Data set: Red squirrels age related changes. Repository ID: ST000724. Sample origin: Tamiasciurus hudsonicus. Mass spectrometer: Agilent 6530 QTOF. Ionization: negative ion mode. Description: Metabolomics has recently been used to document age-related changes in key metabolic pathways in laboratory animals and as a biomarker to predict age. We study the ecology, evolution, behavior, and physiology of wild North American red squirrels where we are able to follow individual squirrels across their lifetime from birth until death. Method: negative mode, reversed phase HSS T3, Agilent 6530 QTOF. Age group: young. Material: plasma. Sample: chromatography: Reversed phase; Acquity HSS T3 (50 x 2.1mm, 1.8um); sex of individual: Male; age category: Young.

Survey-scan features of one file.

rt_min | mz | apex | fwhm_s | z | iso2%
22.89 | 215.032 | 5.6e3 | 4 | - | -
22.89 | 762.451 | 5.0e3 | 3 | 1 | -
22.89 | 502.196 | 4.8e3 | 3 | 1 | -
22.89 | 509.319 | 4.6e3 | 3 | - | -
22.89 | 838.634 | 4.3e3 | 2 | - | -
22.89 | 742.433 | 4.0e3 | 3 | - | -
22.89 | 191.861 | 4.0e3 | 2 | - | -
22.89 | 441.227 | 3.9e3 | 5 | - | -
22.89 | 725.470 | 3.8e3 | 2 | - | -
22.89 | 676.536 | 3.5e3 | 3 | - | -
22.89 | 492.171 | 3.0e3 | 2 | 1 | -
22.89 | 155.866 | 3.0e3 | 3 | - | -
22.89 | 468.174 | 2.7e3 | 5 | - | -
22.89 | 701.469 | 2.6e3 | 4 | - | -
22.89 | 997.679 | 2.3e3 | 3 | 1 | -
22.89 | 947.662 | 2.3e3 | 4 | - | -
22.89 | 758.452 | 2.2e3 | 4 | 1 | 64
22.89 | 744.443 | 2.2e3 | 3 | - | -
22.89 | 727.415 | 2.2e3 | 5 | - | -
22.89 | 462.143 | 2.2e3 | 3 | - | -
22.89 | 631.462 | 2.1e3 | 5 | - | -
22.89 | 776.420 | 2.1e3 | 3 | - | -
22.89 | 752.428 | 2.1e3 | 3 | - | -
22.89 | 472.349 | 1.9e3 | 5 | - | -
22.90 | 668.411 | 6.1e3 | 4 | - | -
22.90 | 450.156 | 5.1e3 | 2 | - | -
22.90 | 430.180 | 4.5e3 | 2 | - | -
22.90 | 669.421 | 4.4e3 | 4 | - | -
22.90 | 449.155 | 3.9e3 | 3 | - | -
22.90 | 465.220 | 3.0e3 | 3 | - | -
22.90 | 459.192 | 3.0e3 | 5 | - | -
22.90 | 599.360 | 2.7e3 | 4 | - | -
22.90 | 726.429 | 2.7e3 | 5 | - | -
22.90 | 483.178 | 2.0e3 | 3 | - | -
22.90 | 131.046 | 2.0e3 | 6 | - | -
22.90 | 737.426 | 2.0e3 | 7 | - | -
22.90 | 455.192 | 2.0e3 | 3 | - | -
22.91 | 734.455 | 2.7e3 | 5 | - | -
22.91 | 489.352 | 2.4e3 | 5 | - | -
22.91 | 421.216 | 2.3e3 | 4 | - | -
22.91 | 684.434 | 2.2e3 | 5 | - | -
22.91 | 361.236 | 2.4e3 | 4 | - | -
22.91 | 487.311 | 2.2e3 | 6 | - | -
22.92 | 569.369 | 2.9e3 | 2 | - | -
22.92 | 453.180 | 2.2e3 | 4 | - | -
22.93 | 492.354 | 2.4e3 | 5 | - | -
22.94 | 670.425 | 3.3e3 | 6 | 1 | -
22.94 | 714.442 | 3.2e3 | 5 | - | -
22.94 | 711.451 | 3.0e3 | 6 | - | -
22.94 | 957.970 | 2.5e3 | 147 | - | -
22.95 | 595.344 | 8.7e3 | 4 | - | -
22.95 | 407.194 | 5.1e3 | 4 | - | -
22.95 | 384.253 | 4.7e3 | 10 | 1 | -
22.95 | 411.199 | 4.0e3 | 4 | - | -
22.95 | 715.445 | 3.6e3 | 6 | 1 | -
22.95 | 132.941 | 3.4e3 | 14 | - | -
22.95 | 680.431 | 3.3e3 | 5 | - | -
22.95 | 416.146 | 3.2e3 | 4 | - | -
22.95 | 598.369 | 3.1e3 | 4 | - | -
22.95 | 409.121 | 2.7e3 | 6 | - | -
22.95 | 502.175 | 2.5e3 | 5 | - | -
22.95 | 409.190 | 2.3e3 | 3 | - | -
22.95 | 677.466 | 2.1e3 | 3 | - | -
22.95 | 686.420 | 2.1e3 | 5 | - | -
22.96 | 355.265 | 1.4e4 | 3 | - | -
22.96 | 215.032 | 9.9e3 | 4 | - | -
22.96 | 423.347 | 9.2e3 | 3 | - | -
22.96 | 337.152 | 9.1e3 | 4 | 1 | -
22.96 | 662.424 | 8.7e3 | 4 | 1 | -
22.96 | 461.316 | 8.4e3 | 4 | 1 | -
22.96 | 957.711 | 7.5e3 | 3 | 1 | 26
22.96 | 583.456 | 7.3e3 | 3 | 1 | -
22.96 | 609.474 | 7.2e3 | 4 | 1 | -
22.96 | 740.522 | 6.8e3 | 3 | 1 | -
22.96 | 721.462 | 6.6e3 | 4 | 1 | -
22.96 | 883.706 | 6.6e3 | 3 | 1 | -
22.96 | 951.694 | 5.7e3 | 5 | 1 | -
22.96 | 179.056 | 5.5e3 | 4 | - | -
22.96 | 458.155 | 5.2e3 | 5 | - | -
22.96 | 426.172 | 5.1e3 | 5 | 1 | -
22.96 | 607.443 | 4.9e3 | 2 | - | -
22.96 | 117.929 | 4.4e3 | 4 | - | -
22.96 | 644.438 | 4.4e3 | 4 | - | -
22.96 | 379.177 | 4.4e3 | 3 | - | -
22.96 | 605.432 | 4.1e3 | 4 | 1 | -
22.96 | 459.345 | 3.8e3 | 3 | - | -
22.96 | 857.521 | 3.7e3 | 4 | 1 | -
22.96 | 118.926 | 3.6e3 | 4 | - | -
22.96 | 614.518 | 3.5e3 | 2 | - | -
22.96 | 804.612 | 3.5e3 | 3 | 1 | -
22.96 | 217.030 | 3.4e3 | 3 | - | -
22.96 | 615.504 | 3.4e3 | 3 | - | -
22.96 | 465.354 | 3.3e3 | 2 | - | -
22.96 | 645.442 | 3.0e3 | 4 | - | -
22.96 | 469.337 | 2.8e3 | 3 | - | -
22.96 | 684.421 | 2.7e3 | 4 | - | -
22.96 | 460.152 | 2.5e3 | 3 | 1 | -
22.96 | 407.121 | 2.4e3 | 4 | - | -
22.96 | 843.636 | 2.2e3 | 3 | 1 | -
22.96 | 114.934 | 2.1e3 | 3 | - | -
22.96 | 457.235 | 1.9e3 | 2 | - | -
22.96 | 589.447 | 1.4e4 | 3 | 1 | -
22.96 | 438.141 | 1.2e4 | 3 | 1 | 66
22.96 | 134.894 | 9.6e3 | 14 | 1 | -
22.96 | 926.704 | 9.6e3 | 4 | 1 | 32
22.96 | 411.348 | 9.3e3 | 3 | 1 | -
22.96 | 704.432 | 8.8e3 | 6 | 1 | -
22.96 | 593.476 | 8.6e3 | 4 | 1 | -
22.96 | 468.183 | 7.8e3 | 5 | 1 | -
22.96 | 398.157 | 5.7e3 | 4 | 1 | -
22.96 | 497.376 | 3.7e3 | 2 | - | -
22.96 | 969.662 | 3.4e3 | 4 | 1 | 48
22.96 | 453.359 | 3.4e3 | 5 | - | -
22.96 | 727.607 | 3.3e3 | 4 | 1 | -
22.96 | 446.174 | 3.2e3 | 6 | - | -
22.96 | 495.360 | 3.1e3 | 3 | - | -
22.96 | 940.681 | 3.0e3 | 2 | 1 | 40
22.96 | 433.235 | 3.0e3 | 2 | - | -
22.96 | 601.445 | 2.8e3 | 2 | - | -
22.96 | 603.439 | 2.7e3 | 4 | - | -
22.96 | 676.463 | 2.6e3 | 5 | - | -
22.96 | 455.364 | 2.6e3 | 3 | - | -
22.96 | 517.387 | 2.1e3 | 3 | - | -
22.96 | 685.419 | 2.1e3 | 5 | - | -
22.96 | 899.678 | 2.0e3 | 3 | - | -
22.97 | 442.094 | 1.4e4 | 3 | - | -
22.97 | 905.830 | 1.4e4 | 2 | 1 | 21
22.97 | 669.579 | 1.3e4 | 2 | 1 | -
22.97 | 444.088 | 1.3e4 | 3 | 1 | 35
22.97 | 393.285 | 9.7e3 | 4 | 1 | 34
22.97 | 444.172 | 8.5e3 | 6 | - | -
22.97 | 191.860 | 7.9e3 | 3 | - | -
22.97 | 665.429 | 7.8e3 | 5 | 1 | 47
22.97 | 193.857 | 7.4e3 | 3 | - | -
22.97 | 643.445 | 3.9e3 | 5 | - | -
22.97 | 509.364 | 2.9e3 | 4 | - | -
22.97 | 994.715 | 2.7e3 | 4 | 1 | 52
22.97 | 810.425 | 2.1e3 | 5 | - | -
22.97 | 480.343 | 2.0e3 | 5 | - | -
22.97 | 657.405 | 2.0e3 | 5 | 1 | -
22.97 | 681.435 | 2.0e3 | 6 | - | -
22.98 | 508.341 | 9.6e3 | 3 | - | -
22.98 | 900.638 | 6.8e3 | 3 | - | -
22.98 | 153.868 | 3.9e3 | 5 | - | -
22.98 | 752.407 | 3.3e3 | 4 | - | -
22.98 | 748.453 | 2.8e3 | 5 | - | -
22.98 | 197.809 | 2.4e3 | 3 | - | -
22.98 | 459.159 | 2.0e3 | 5 | - | -
22.98 | 968.629 | 2.0e3 | 3 | - | -
22.99 | 586.366 | 9.2e3 | 3 | - | -
22.99 | 755.524 | 6.2e3 | 3 | 1 | -
22.99 | 664.395 | 5.8e3 | 3 | - | -
22.99 | 588.369 | 3.5e3 | 2 | - | -
22.99 | 710.462 | 3.4e3 | 6 | - | -
22.99 | 953.698 | 2.0e3 | 4 | - | -
23.00 | 367.242 | 1.4e4 | 3 | 1 | 44
23.00 | 635.500 | 8.4e3 | 2 | - | -
23.00 | 696.441 | 5.7e3 | 3 | 1 | 25
23.00 | 450.164 | 3.4e3 | 3 | 1 | -
23.00 | 703.478 | 2.7e3 | 2 | - | -
23.00 | 725.466 | 2.3e3 | 5 | - | -
23.00 | 574.468 | 2.2e3 | 4 | - | -
23.00 | 396.201 | 2.0e3 | 7 | - | -
23.01 | 399.252 | 8.3e3 | 3 | - | -
23.01 | 741.480 | 4.4e3 | 2 | - | -
23.01 | 431.190 | 4.3e3 | 3 | - | -
23.01 | 677.547 | 3.4e3 | 4 | - | -
23.01 | 634.428 | 3.3e3 | 3 | - | -
23.01 | 432.187 | 2.3e3 | 3 | - | -
23.01 | 410.177 | 7.1e3 | 3 | - | -
23.01 | 678.453 | 6.8e3 | 4 | 1 | -
23.01 | 615.531 | 3.7e3 | 5 | - | -
23.02 | 479.189 | 3.4e3 | 11 | - | -
23.02 | 277.215 | 2.6e3 | 4 | - | -
23.04 | 622.411 | 3.3e3 | 3 | - | -
23.04 | 369.174 | 2.7e3 | 5 | - | -
23.04 | 398.174 | 2.3e3 | 3 | - | -
23.05 | 337.234 | 5.0e3 | 6 | 1 | -
23.05 | 442.203 | 4.1e3 | 3 | - | -
23.05 | 388.148 | 2.6e3 | 5 | - | -
23.05 | 315.252 | 2.3e3 | 4 | - | -
23.06 | 704.468 | 3.3e3 | 3 | - | -
23.06 | 716.468 | 2.3e3 | 4 | - | -
23.06 | 653.554 | 6.6e3 | 4 | 1 | 18
23.06 | 436.192 | 4.7e3 | 4 | - | -
23.06 | 717.466 | 3.4e3 | 4 | 1 | -
23.06 | 751.482 | 2.4e3 | 3 | 1 | -
23.07 | 343.241 | 9.5e3 | 4 | 1 | 34
23.07 | 426.165 | 9.4e3 | 3 | 1 | 42
23.07 | 742.485 | 7.5e3 | 3 | 1 | 25
23.07 | 698.459 | 6.3e3 | 3 | - | -
23.07 | 365.224 | 6.2e3 | 3 | 1 | 35
23.07 | 637.517 | 5.5e3 | 2 | 1 | -
23.07 | 433.216 | 3.7e3 | 3 | - | -
23.07 | 470.194 | 2.8e3 | 4 | - | -
23.07 | 494.199 | 2.4e3 | 4 | 1 | -
23.07 | 511.227 | 2.4e3 | 5 | - | -
23.07 | 625.517 | 1.9e3 | 3 | 1 | -
23.08 | 480.219 | 8.0e3 | 4 | 1 | 21
23.08 | 730.482 | 3.3e3 | 3 | - | -
